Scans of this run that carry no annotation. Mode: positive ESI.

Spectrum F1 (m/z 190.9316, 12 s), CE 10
strong (>30%): 52.938 90.084 123.854 134.975 183.865

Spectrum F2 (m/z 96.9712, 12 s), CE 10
strong (>30%): 85.149 95.278

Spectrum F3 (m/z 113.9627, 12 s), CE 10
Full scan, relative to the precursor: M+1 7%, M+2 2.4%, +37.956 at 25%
strong (>30%): 58.746 63.938

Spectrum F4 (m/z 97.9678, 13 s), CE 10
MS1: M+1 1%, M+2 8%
strong (>30%): 54.324 57.901 58.490 60.499 61.911 62.030 68.827 90.296

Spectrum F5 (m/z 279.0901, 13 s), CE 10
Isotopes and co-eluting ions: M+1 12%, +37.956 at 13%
strong (>30%): 161.922 172.868 279.088
medium (5-30%): 58.968 186.829 193.004 193.926 200.856 203.825 257.985

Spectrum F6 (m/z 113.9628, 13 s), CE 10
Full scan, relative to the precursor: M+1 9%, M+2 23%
strong (>30%): 60.364 64.006 68.157 74.516 75.454 91.622 104.696

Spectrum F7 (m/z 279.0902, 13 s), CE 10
strong (>30%): 149.027 279.089
medium (5-30%): 61.007 76.936 135.098 138.102 171.035 184.152 201.045 202.870 213.888 232.861 240.885

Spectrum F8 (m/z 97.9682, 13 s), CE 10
strong (>30%): 51.124 59.166 81.053

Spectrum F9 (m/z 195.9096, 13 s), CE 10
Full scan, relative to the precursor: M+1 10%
strong (>30%): 59.008 64.933 74.095 74.102 98.894 138.962 186.107

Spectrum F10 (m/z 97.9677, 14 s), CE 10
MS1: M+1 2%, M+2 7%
strong (>30%): 50.754 60.944 62.743 73.655 90.810

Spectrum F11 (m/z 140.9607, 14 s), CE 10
strong (>30%): 56.765 57.136 107.772 126.158

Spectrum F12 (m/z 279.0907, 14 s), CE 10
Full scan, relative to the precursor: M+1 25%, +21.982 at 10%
strong (>30%): 201.043 213.887 279.089
medium (5-30%): 88.102 171.031 187.933 206.894 220.879

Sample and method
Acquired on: Waters SYNAPT G2-S
